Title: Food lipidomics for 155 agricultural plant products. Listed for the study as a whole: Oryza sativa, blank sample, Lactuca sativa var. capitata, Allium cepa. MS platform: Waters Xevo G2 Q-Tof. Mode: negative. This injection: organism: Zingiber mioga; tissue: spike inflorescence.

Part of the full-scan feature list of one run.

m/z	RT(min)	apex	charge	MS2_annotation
1134.8355	5.71	1.6e3	1
1132.8236	5.72	5.0e3	-
1042.7485	5.72	4.9e3	1
744.6189	5.72	2.2e3	-
109.0407	5.72	1.2e3	-
1125.8010	5.72	1.5e3	-
765.6330	5.73	1.3e3	-
997.7093	5.73	2.0e3	-
916.7081	5.75	8.4e3	1	C51H98NO12-
906.6815	5.76	4.0e3	-
870.7058	5.76	3.8e3	-
423.4196	5.76	1.3e3	-
933.6996	5.77	3.0e3	-
908.6811	5.77	2.3e3	1
1030.6900	5.77	1.4e3	1
158.9757	5.78	1.5e3	-
907.6857	5.79	2.2e3	-
999.7247	5.79	1.3e3	-
1073.7381	5.79	3.2e3	1
100.9333	5.79	1.4e3	-
869.6513	5.80	2.7e3	-
998.7179	5.80	1.5e3	-
857.6516	5.81	2.1e3	-
870.6699	5.83	1.8e3	-
858.6566	5.85	1.2e3	-
1056.7649	5.86	2.2e3	1
180.8364	5.86	1.4e3	-
729.6458	5.87	1.9e3	-
698.6291	5.87	1.7e3	1
842.6231	5.87	1.7e3	1
746.5822	5.88	2.6e3	-
728.6401	5.88	3.5e3	-
682.6356	5.88	1.6e3	1
745.6320	5.88	2.4e3	-
745.5792	5.89	3.1e3	-
700.6019	5.92	2.7e3	1
664.6276	5.92	2.3e3	-
710.6305	5.93	1.6e4	1	C43H84NO6-
1027.7486	5.93	7.7e3	1
727.6243	5.93	4.3e3	-
898.7001	5.93	3.8e3	1
824.6084	5.93	2.2e3	1
915.6963	5.93	1.4e3	1
665.6417	5.93	1.3e3	-
740.6443	5.95	1.6e3	-
883.6692	5.97	2.4e4	1
873.6387	5.97	2.9e3	1
587.5085	6.01	2.6e3	-
1053.7648	6.03	1.9e3	-
923.6984	6.03	1.5e3	1
845.6539	6.04	3.3e3	1
697.4856	6.04	1.5e3	1
983.7333	6.04	1.6e3	1
857.6473	6.04	1.5e3	-
1150.8291	6.06	1.2e3	-
601.5204	6.07	1.2e3	-
1160.8589	6.08	1.3e3	-
1150.8201	6.09	1.2e3	-
158.9750	6.09	1.3e3	-
713.6478	6.11	4.2e3	1
729.6373	6.11	3.3e3	1
826.6277	6.11	2.5e3	1
666.6435	6.11	1.6e3	1
703.6157	6.11	1.3e3	-
712.6482	6.12	1.0e4	1	C43H86NO6-
702.6180	6.12	3.2e3	1
589.5214	6.15	1.6e3	-
842.6375	6.15	1.4e3	-
1003.7479	6.16	1.5e4	1
859.6673	6.18	1.7e4	1
724.6477	6.18	3.6e3	1
849.6410	6.18	1.5e3	-
1029.7604	6.20	1.9e4	1
603.5388	6.22	6.8e3	1
629.5495	6.24	7.6e3	1
1150.8027	6.24	1.3e3	-
875.6538	6.28	1.3e3	1
885.6805	6.29	7.6e3	1
451.4515	6.32	6.3e3	-
452.4547	6.34	1.9e3	-
523.5039	6.35	1.3e3	-
726.6574	6.36	2.4e3	1
1005.7582	6.41	3.2e4	1
1068.7530	6.41	1.9e3	1
1103.7240	6.41	1.4e3	1
955.7243	6.42	1.4e3	1
738.6613	6.43	3.6e3	1
1105.6964	6.43	1.4e3	-
1170.8339	6.45	1.2e3	-
1031.7751	6.48	1.4e4	1
1206.8893	6.48	4.0e3	1
1196.8656	6.48	2.8e3	1
888.6728	6.48	2.8e3	1
176.8440	6.48	2.2e3	-
617.5530	6.48	1.7e3	-
1223.8865	6.50	1.8e3	1
1224.8713	6.50	1.2e3	1
842.6669	6.51	3.0e3	1
1443.9248	6.53	1.5e3	-
1197.8784	6.53	1.4e3	-
